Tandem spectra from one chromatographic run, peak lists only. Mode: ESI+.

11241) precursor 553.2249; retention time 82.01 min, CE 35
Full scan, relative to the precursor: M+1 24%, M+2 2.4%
mz,intensity
347.3326,10
375.2699,999
376.2256,280
405.2668,200
406.3251,53
407.2407,41
408.2675,17
423.0439,24
477.3995,20
507.2740,260
508.3923,83
534.5696,23
535.2299,375
536.2139,158

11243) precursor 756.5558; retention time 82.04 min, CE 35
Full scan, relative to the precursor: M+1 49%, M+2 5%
mz,intensity
333.3232,382
460.2612,361
480.3160,383
496.3455,999
500.4747,381
510.3799,766
618.5153,364
632.3619,637
672.9431,487
711.7078,723
719.7997,380
737.3904,777
739.4239,627
741.2787,456

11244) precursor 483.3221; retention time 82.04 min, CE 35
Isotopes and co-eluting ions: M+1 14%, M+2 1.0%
mz,intensity
185.0249,316
259.0870,15
451.2077,23
452.2006,15
465.3521,999
474.7925,11

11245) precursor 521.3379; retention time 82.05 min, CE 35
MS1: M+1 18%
mz,intensity
166.8205,12
185.0020,999
361.1442,14
375.0386,14
377.1235,12
457.3307,27
471.3597,42
489.2947,76
503.4680,897

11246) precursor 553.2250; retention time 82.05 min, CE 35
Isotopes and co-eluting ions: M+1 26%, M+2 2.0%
mz,intensity
359.2787,18
375.2498,999
376.3103,298
405.3053,217
406.4146,71
407.3320,35
408.2671,10
423.1611,39
477.3629,16
507.2449,224
508.3504,92
535.2043,357
536.2921,151

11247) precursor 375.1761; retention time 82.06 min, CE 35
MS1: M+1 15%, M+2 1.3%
mz,intensity
203.0660,208
257.2415,407
267.2614,259
269.2788,196
271.2258,171
275.1321,149
279.2547,161
291.2134,182
303.2810,376
313.3153,655
329.3303,845
331.1772,240
343.2742,299
357.2321,999

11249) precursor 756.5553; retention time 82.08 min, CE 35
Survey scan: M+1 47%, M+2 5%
mz,intensity
223.1323,260
278.3488,200
312.9269,216
478.4416,289
496.3061,999
583.7139,230
608.6185,260
614.5270,245
625.7369,339
643.3343,247
712.3953,278
718.6479,246
737.6069,833
738.4310,656

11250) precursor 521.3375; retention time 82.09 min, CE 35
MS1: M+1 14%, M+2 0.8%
mz,intensity
167.0960,23
185.0779,999
361.3158,12
369.0540,12
434.1113,12
453.3853,18
456.7166,21
461.3044,27
465.1110,11
471.2836,26
473.7909,14
489.3426,49
503.3642,901
511.7397,13

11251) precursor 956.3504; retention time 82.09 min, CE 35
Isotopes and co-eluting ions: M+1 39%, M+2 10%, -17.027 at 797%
mz,intensity
525.3907,999
553.5195,602
583.4415,761
687.3980,771
703.2921,600
885.7502,757

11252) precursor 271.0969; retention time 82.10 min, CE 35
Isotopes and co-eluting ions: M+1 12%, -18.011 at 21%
mz,intensity
202.9648,999

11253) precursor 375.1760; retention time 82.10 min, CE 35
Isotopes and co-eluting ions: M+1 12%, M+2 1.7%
mz,intensity
241.2406,171
257.2508,389
267.1353,195
269.1259,272
275.2505,197
279.2862,151
303.1884,420
313.2825,718
325.2664,199
329.3123,914
331.2247,259
343.2321,372
347.3065,215
357.3733,999

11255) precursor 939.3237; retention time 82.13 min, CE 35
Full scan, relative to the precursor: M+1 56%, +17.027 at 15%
mz,intensity
577.9739,53
579.8465,43
634.4280,57
663.8504,37
680.1523,254
681.0336,114
693.0684,55
772.4341,49
774.2209,82
800.1467,907
801.3105,999
818.0964,96
920.3295,53
921.3253,51

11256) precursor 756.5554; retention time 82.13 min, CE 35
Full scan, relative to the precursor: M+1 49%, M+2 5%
mz,intensity
466.6547,229
496.4691,499
498.4868,155
515.5518,196
518.4164,197
521.7759,166
571.4707,155
593.3931,176
658.4536,165
659.9447,175
719.4226,165
738.3994,444
739.2946,999
748.9327,302

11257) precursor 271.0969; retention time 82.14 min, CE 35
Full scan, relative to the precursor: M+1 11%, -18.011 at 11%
mz,intensity
202.9794,999

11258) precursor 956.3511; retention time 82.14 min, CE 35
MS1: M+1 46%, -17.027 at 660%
mz,intensity
456.1581,482
554.4766,519
571.0494,557
679.4885,633
690.4553,406
707.4772,519
755.2947,480
824.6971,369
825.7180,554
861.2305,924
912.0419,330
937.5709,999

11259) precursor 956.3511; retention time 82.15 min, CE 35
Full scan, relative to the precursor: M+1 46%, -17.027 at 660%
mz,intensity
323.2942,438
490.4091,320
519.2214,260
525.1855,349
581.6016,380
718.8846,377
751.5444,378
753.3343,260
771.3994,532
791.4510,349
938.9073,379
949.0347,999

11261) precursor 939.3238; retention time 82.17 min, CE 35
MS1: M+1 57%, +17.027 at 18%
mz,intensity
568.0063,31
607.0256,34
662.9440,29
680.3555,79
681.2504,92
772.3156,52
774.5454,47
775.2964,60
791.8361,49
800.1779,999
801.1989,821
818.2620,101
819.2640,104
921.3437,35

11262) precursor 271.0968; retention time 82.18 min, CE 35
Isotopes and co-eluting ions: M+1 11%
mz,intensity
203.0085,999

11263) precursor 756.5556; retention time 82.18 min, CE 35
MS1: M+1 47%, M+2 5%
mz,intensity
333.2562,166
359.3989,169
369.7482,177
478.7957,177
496.4286,808
500.5041,443
556.7794,165
571.6739,340
611.4793,199
659.6751,155
695.6437,211
739.0414,999
739.7338,244
748.7164,176

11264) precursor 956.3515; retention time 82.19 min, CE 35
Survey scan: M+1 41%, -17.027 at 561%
mz,intensity
366.6684,770
549.3297,937
714.3474,700
746.5186,819
747.5694,820
790.5538,519
807.2281,462
848.5867,999
898.0463,991
904.2969,698
905.6417,819
938.6743,999

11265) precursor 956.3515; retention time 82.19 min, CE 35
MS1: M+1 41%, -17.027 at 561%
mz,intensity
760.2797,288
837.4133,999
859.5350,419
907.3389,387
920.9195,585
928.0141,386
939.4565,836

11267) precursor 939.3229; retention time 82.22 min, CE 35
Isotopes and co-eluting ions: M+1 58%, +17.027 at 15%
mz,intensity
560.1998,40
662.2739,58
679.8206,110
680.6048,214
681.4628,57
774.2238,62
775.7825,33
793.4952,31
800.1795,999
801.1514,765
818.1840,156
819.1472,77
824.6779,37
862.0319,31

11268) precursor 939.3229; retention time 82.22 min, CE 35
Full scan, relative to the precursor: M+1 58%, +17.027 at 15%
mz,intensity
634.3987,35
655.3759,38
680.2402,79
681.1960,47
682.8244,38
775.3483,121
800.4518,189
801.3099,999
802.3121,418
809.2327,68
819.1800,74
820.4785,82
921.4850,70
926.0515,61

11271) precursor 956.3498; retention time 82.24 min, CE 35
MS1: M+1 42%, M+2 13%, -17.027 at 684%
mz,intensity
271.2662,363
465.5460,267
632.2122,450
743.0832,999
799.7691,481
807.2300,416
829.4480,419
863.3934,330
911.6047,360
920.1089,451
938.5891,788
939.5502,533

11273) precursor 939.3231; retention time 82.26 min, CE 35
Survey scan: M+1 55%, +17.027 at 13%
mz,intensity
358.0131,105
664.4937,111
681.2988,718
723.2366,163
745.2944,99
773.2555,241
792.4980,119
800.5818,535
801.3016,999
802.3320,586
815.6807,131
819.5751,308
820.3446,240
921.3018,176

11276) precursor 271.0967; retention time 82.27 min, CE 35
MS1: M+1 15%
mz,intensity
203.0003,999
203.9960,875
229.1230,13
231.0482,14
253.1301,15

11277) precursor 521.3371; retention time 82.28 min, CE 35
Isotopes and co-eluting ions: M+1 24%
mz,intensity
185.0486,614
186.0707,76
337.3352,11
490.2479,12
503.4816,779
504.4157,999

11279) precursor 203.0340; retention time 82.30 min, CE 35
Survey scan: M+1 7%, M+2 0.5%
mz,intensity
130.9712,146
146.9300,322
158.9427,237
162.0032,12
175.0264,999
185.0046,62

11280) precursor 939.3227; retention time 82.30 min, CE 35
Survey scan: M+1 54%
mz,intensity
629.8240,134
663.4058,201
669.0841,283
680.1329,183
680.9293,322
681.9865,197
800.5093,412
801.3513,620
802.3005,999
819.3528,370
820.2784,204
879.4376,134
884.2256,224
925.0928,184

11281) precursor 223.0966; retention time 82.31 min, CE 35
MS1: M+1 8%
mz,intensity
133.0803,28
135.0922,28
136.9797,17
159.0360,23
161.0262,27
162.0168,16
163.0783,55
165.0846,273
182.1278,146
191.0540,122
193.0602,697
195.0051,999
207.0510,21
208.0514,204

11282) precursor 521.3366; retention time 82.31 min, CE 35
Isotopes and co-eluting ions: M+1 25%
mz,intensity
184.9804,591
186.0579,69
503.4649,802
504.4311,999

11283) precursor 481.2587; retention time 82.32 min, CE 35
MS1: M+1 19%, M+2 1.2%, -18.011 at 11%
mz,intensity
255.0339,166
297.1999,266
309.2298,180
313.2773,176
325.1319,241
367.4311,172
393.3510,209
419.3866,327
421.3733,184
423.4626,207
449.3054,328
451.4367,999
453.4058,444
463.3115,624

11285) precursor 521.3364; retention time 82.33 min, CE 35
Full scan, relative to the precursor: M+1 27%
mz,intensity
184.9651,594
186.0699,58
503.4544,999
504.4156,964

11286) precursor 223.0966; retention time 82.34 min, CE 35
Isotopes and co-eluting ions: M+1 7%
mz,intensity
133.0363,24
135.1156,33
137.0389,20
159.0348,20
161.0208,30
162.0363,19
163.1026,49
165.0345,279
182.1111,132
191.0304,112
193.0589,693
195.0249,999
207.0175,15
208.0309,209

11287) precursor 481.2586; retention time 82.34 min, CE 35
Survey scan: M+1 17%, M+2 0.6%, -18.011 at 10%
mz,intensity
297.1998,262
309.2513,147
311.1039,128
313.1699,240
325.1668,196
419.3711,267
421.3829,156
423.3655,400
425.3805,236
440.3788,134
449.4675,207
451.4212,999
453.4117,188
463.3927,712

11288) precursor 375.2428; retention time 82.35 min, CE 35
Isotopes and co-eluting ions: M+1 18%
mz,intensity
203.0498,298
283.1794,60
291.2478,95
295.3211,57
303.3444,59
313.1920,288
315.3249,68
325.2790,259
329.3650,51
331.3199,72
339.3075,113
343.2516,540
347.2796,58
357.2914,999

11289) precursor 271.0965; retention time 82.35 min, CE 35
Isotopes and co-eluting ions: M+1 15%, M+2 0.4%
mz,intensity
143.9834,14
202.9761,999
204.0247,834
228.9716,14
230.8324,32
253.1296,12

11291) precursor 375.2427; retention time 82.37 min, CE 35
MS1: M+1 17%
mz,intensity
203.0427,270
283.2392,49
291.2651,82
295.2321,53
303.3553,44
313.2014,260
315.2657,84
325.2901,299
329.3022,45
331.2628,78
339.3762,110
343.2815,505
347.2772,67
357.2439,999

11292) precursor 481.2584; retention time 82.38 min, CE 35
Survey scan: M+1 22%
mz,intensity
285.2564,166
295.1738,254
297.1541,569
313.1752,299
325.1800,280
419.3166,243
421.3240,174
423.3702,338
425.3794,370
440.1433,291
449.2452,367
451.3938,999
453.4343,360
463.3462,679

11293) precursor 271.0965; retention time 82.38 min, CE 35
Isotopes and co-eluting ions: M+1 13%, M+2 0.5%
mz,intensity
202.9755,999
204.0898,979
229.0940,15
231.0303,10
253.1414,10

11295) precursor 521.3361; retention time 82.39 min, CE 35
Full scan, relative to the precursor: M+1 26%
mz,intensity
185.0083,361
186.0785,131
187.0053,28
491.3613,13
504.4067,999
505.5009,604

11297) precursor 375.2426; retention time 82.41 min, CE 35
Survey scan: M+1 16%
mz,intensity
203.0781,280
221.0262,46
231.1179,44
283.2352,59
291.3472,89
295.2544,46
313.2694,262
315.3663,75
325.2714,296
331.1781,78
339.2883,127
343.3028,490
347.3653,52
357.2240,999

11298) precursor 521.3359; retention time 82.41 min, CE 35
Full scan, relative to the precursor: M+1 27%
mz,intensity
185.0316,354
186.0714,100
186.9867,36
504.3784,999
505.4695,721

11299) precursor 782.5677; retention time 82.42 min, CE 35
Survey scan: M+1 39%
mz,intensity
452.9008,224
473.2198,132
539.2720,999
540.3627,767
559.1227,131
595.3247,149
604.4307,149
627.1579,182
651.3177,173
713.6592,132
753.9684,139
760.7543,183
763.7108,313
764.5223,197

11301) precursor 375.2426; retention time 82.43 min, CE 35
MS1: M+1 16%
mz,intensity
203.0708,330
204.1158,80
291.2851,75
313.2565,228
314.2731,121
315.2752,73
325.2952,283
326.3017,122
339.2393,97
343.2835,548
344.3748,244
347.3144,74
357.3131,999
358.2644,486

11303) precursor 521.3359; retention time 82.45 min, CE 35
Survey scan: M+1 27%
mz,intensity
185.0077,314
503.4243,999

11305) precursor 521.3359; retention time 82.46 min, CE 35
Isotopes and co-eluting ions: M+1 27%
mz,intensity
185.0292,405
185.9964,140
187.0642,57
473.4341,12
491.4465,15
504.3556,829
505.4153,999

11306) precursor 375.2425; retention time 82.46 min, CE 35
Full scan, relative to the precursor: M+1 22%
mz,intensity
203.1179,308
283.2894,61
291.3613,76
313.2688,246
314.3050,65
315.3575,73
325.3186,282
326.2882,81
331.2717,76
339.3069,102
343.3047,524
344.3192,137
357.2856,999
358.2766,295

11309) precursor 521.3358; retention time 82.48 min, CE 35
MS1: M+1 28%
mz,intensity
185.0057,305
503.3939,999

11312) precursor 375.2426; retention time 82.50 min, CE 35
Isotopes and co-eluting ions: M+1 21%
mz,intensity
203.1518,294
291.3607,82
313.3113,232
314.3473,56
315.3177,70
325.3391,286
326.2865,73
331.3019,67
339.3643,108
343.3295,496
344.3117,115
347.3288,61
357.2771,999
358.2852,259

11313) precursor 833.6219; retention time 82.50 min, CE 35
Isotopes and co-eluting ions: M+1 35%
mz,intensity
337.4003,61
419.3701,183
437.4239,17
479.5096,19
497.3745,999
815.1883,16

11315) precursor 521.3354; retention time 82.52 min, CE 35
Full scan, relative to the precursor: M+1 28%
mz,intensity
185.0189,303
503.4322,999

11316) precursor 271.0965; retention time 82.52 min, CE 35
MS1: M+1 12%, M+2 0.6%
mz,intensity
202.9583,999

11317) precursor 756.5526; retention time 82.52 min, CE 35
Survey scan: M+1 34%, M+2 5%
mz,intensity
478.3716,760
496.8419,340
500.4706,349
559.5268,276
577.4671,350
578.2800,573
607.0243,430
614.1670,999
626.4229,278
687.3790,431
699.1026,276
700.6166,314
737.2094,685
738.4202,620

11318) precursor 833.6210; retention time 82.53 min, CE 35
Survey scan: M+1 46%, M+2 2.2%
mz,intensity
337.3671,54
403.3942,14
419.3640,187
437.3947,17
479.5250,16
497.4947,999
815.6119,20

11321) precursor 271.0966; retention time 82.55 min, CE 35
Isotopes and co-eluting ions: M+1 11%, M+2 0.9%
mz,intensity
202.9701,999

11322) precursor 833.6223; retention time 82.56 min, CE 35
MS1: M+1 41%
mz,intensity
337.3121,57
419.4095,139
437.3759,22
479.4937,13
497.3857,999
815.7279,22

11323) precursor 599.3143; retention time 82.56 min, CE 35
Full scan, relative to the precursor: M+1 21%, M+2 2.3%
mz,intensity
183.0498,76
184.9410,59
202.9677,18
221.2458,11
245.1157,67
262.1360,38
263.0593,999
337.3459,39
503.5070,46
567.4192,13
581.3831,358

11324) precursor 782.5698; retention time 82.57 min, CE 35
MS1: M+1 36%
mz,intensity
235.0720,290
414.2404,117
483.2865,124
502.5153,249
520.3758,117
531.5346,234
538.3918,162
573.1467,125
583.2241,140
604.0903,999
708.1830,352
741.3311,178
763.7768,440
764.6053,350

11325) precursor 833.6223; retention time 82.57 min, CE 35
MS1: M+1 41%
mz,intensity
337.3490,62
419.3694,152
420.3400,43
437.4173,12
479.5869,14
497.4193,999
498.5339,244
815.6436,13

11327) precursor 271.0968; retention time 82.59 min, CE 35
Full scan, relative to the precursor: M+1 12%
mz,intensity
157.1263,12
202.9868,999

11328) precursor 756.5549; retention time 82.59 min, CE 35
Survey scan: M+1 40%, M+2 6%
mz,intensity
441.1954,135
457.0423,120
478.4525,143
483.5619,122
496.3354,705
500.4100,999
509.3829,151
573.4500,246
578.4266,209
584.2174,128
721.5170,195
726.0078,113
738.3345,302
739.5671,590

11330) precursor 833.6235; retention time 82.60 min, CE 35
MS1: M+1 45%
mz,intensity
337.3744,57
419.3549,143
420.4200,28
437.3256,14
479.4795,20
497.4267,999
498.5090,250
815.6010,16

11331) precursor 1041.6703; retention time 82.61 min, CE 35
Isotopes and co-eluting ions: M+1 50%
mz,intensity
443.1978,18
503.4971,382
520.8093,181
521.4969,999
522.5385,11
535.5407,78
625.3801,141
981.4813,13
1023.5345,41

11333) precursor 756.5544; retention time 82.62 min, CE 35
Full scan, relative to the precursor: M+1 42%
mz,intensity
349.1577,314
428.2377,162
496.4900,965
500.1977,472
501.3591,443
521.1028,257
574.3569,304
575.3972,228
576.3188,206
606.1088,283
658.6223,161
704.6339,226
721.3635,217
739.0303,999

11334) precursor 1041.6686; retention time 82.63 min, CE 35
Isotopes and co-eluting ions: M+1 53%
mz,intensity
443.3136,12
503.4186,332
521.3962,999
535.4680,98
625.4370,103
981.6940,22

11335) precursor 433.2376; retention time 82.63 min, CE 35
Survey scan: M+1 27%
mz,intensity
271.1797,219
283.1323,246
307.1296,211
318.2484,144
321.2115,398
335.2123,458
348.4031,268
349.2856,423
363.1497,179
401.3927,186
402.3461,887
403.3261,999
405.3550,417
418.3475,444

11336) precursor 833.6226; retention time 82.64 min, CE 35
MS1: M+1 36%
mz,intensity
337.3667,53
338.3500,11
419.3392,159
420.4114,32
437.4073,15
479.5319,14
497.4082,999
498.5251,237
815.6807,18

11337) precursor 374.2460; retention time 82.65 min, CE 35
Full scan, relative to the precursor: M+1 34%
mz,intensity
203.1140,427
291.3277,64
295.2510,73
302.3088,66
313.2704,348
314.2501,110
324.2458,337
325.3380,202
338.2820,100
339.3863,109
342.3108,886
346.3225,104
356.2317,999
357.2824,798

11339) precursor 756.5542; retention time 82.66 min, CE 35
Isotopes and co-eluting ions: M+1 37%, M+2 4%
mz,intensity
439.3589,254
478.5542,229
496.2615,597
500.4098,559
521.4492,259
538.3710,167
610.7805,256
615.8474,140
672.0421,158
673.4392,174
738.4149,999
739.3403,288
741.0705,166
747.1810,140

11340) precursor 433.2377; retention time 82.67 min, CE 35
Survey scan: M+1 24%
mz,intensity
195.0624,133
219.1921,130
233.0197,126
283.2020,148
321.1835,298
335.2885,432
348.0803,181
349.2269,369
373.3335,183
375.3127,241
402.3037,761
403.3294,999
405.4132,513
418.3600,263

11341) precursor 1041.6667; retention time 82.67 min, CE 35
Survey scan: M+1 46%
mz,intensity
443.3484,12
503.4099,443
504.2329,13
520.8590,127
521.5028,999
522.4745,17
535.4602,107
624.8691,16
625.4805,90
981.7057,28

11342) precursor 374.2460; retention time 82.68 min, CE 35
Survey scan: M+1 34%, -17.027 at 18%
mz,intensity
203.0542,377
313.2206,435
314.2162,135
315.2050,121
324.2298,270
325.3401,129
329.3594,106
331.2529,122
338.3881,90
339.3171,124
342.2643,788
346.3565,125
356.2765,896
357.3119,999

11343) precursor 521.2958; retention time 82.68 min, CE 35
mz,intensity
184.9630,304
503.4266,999

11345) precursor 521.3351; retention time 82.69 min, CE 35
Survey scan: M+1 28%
mz,intensity
185.0053,354
503.4529,999
504.4648,124

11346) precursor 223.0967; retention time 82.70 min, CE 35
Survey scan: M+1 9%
mz,intensity
133.0266,26
135.0845,30
137.0263,17
158.9646,22
161.0981,26
162.0208,17
163.0912,51
165.0376,288
182.1105,130
191.0302,111
193.0611,716
195.0090,999
207.0359,39
208.0405,217

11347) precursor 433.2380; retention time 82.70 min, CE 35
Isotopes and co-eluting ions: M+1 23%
mz,intensity
195.1775,132
271.1566,160
307.3073,123
321.2080,370
335.2804,326
348.2451,159
349.2336,419
362.2465,157
363.2270,273
375.3551,226
402.2889,999
403.3674,914
405.3432,650
418.3155,454

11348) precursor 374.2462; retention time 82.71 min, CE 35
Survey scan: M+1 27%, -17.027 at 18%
mz,intensity
203.1036,419
290.2583,79
291.3508,65
313.1370,392
314.3859,81
315.3016,60
324.2562,304
325.3677,118
331.2800,65
339.3256,95
342.3698,773
346.2536,64
356.2337,999
357.2654,734

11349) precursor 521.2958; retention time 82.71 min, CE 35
mz,intensity
185.0222,321
503.4076,999

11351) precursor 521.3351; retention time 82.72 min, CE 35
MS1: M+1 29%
mz,intensity
184.9734,350
186.1083,11
503.4437,999
504.4818,143

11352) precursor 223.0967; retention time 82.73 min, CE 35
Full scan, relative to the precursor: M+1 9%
mz,intensity
133.0636,28
135.1345,37
137.0407,21
159.0094,20
161.0302,27
162.1207,20
163.0369,56
165.0551,295
182.1193,132
191.0422,123
193.0671,719
195.0521,999
207.0006,51
208.0302,223

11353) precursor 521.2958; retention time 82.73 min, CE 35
mz,intensity
184.1670,11
184.9944,311
503.4079,999

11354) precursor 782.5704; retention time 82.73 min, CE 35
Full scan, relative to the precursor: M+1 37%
mz,intensity
358.9869,161
377.1357,335
502.5790,362
504.4100,161
538.1906,223
542.2308,191
564.9418,171
575.3457,960
594.4427,182
738.8951,259
739.8293,394
750.3713,280
751.6909,559
765.6210,999

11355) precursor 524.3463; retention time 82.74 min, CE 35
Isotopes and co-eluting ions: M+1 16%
mz,intensity
185.0371,245
186.0769,124
187.1147,125
188.0170,30
474.5251,24
477.3229,10
480.3803,11
487.1068,11
492.3389,18
503.6523,29
504.7521,189
505.5602,504
506.5345,999
507.4238,19

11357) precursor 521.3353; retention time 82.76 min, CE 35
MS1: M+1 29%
mz,intensity
185.0336,317
503.3849,999
504.4692,33

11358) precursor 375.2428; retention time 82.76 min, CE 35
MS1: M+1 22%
mz,intensity
203.1103,262
283.3248,53
287.3375,46
291.2462,80
295.3141,53
303.3031,45
313.2159,268
315.2115,74
325.2399,282
331.3194,70
339.2815,123
343.2387,538
347.3342,58
357.2505,999

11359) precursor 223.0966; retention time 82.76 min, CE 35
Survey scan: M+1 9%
mz,intensity
132.9872,28
135.0994,32
137.0775,19
159.0738,18
161.0144,28
162.0240,20
163.0417,53
165.0585,286
182.1141,135
191.1286,122
193.0620,702
195.0121,999
206.9712,56
208.0135,221

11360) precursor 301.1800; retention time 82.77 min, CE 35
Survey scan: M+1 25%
mz,intensity
188.9358,511
189.8616,48
201.1532,58
202.9511,111
215.1738,52
240.9967,165
245.1008,51
255.0328,66
259.2607,140
273.2508,367
282.3310,43
283.1762,259
286.0477,999
287.2230,233

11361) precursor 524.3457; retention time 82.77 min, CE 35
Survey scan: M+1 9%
mz,intensity
185.1115,223
186.0636,111
187.0765,113
346.1003,18
503.5247,31
504.7054,100
505.4795,408
506.4063,999
507.4395,33
515.1924,29
515.9147,14

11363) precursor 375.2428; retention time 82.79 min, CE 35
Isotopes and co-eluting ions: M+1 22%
mz,intensity
203.0901,278
221.1181,43
259.2445,43
283.2165,57
291.3062,81
295.3480,47
313.2558,278
315.2182,76
325.2848,286
331.2076,79
339.2567,117
343.2464,550
347.3783,56
357.2287,999

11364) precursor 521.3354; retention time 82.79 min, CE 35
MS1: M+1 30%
mz,intensity
184.9877,258
185.9949,93
187.0539,62
503.4330,52
504.4017,236
505.4116,999

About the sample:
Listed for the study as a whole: Petroselinum crispum, blank sample
Mass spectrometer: LTQ-FT (Thermo Fisher Scientific)
This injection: organism: Petroselinum crispum; tissue: root; treatment: cultivation shelf grown, 15N labeled; cultivar: Paramount
Dataset: LC-MS analysis of parsley
Accession: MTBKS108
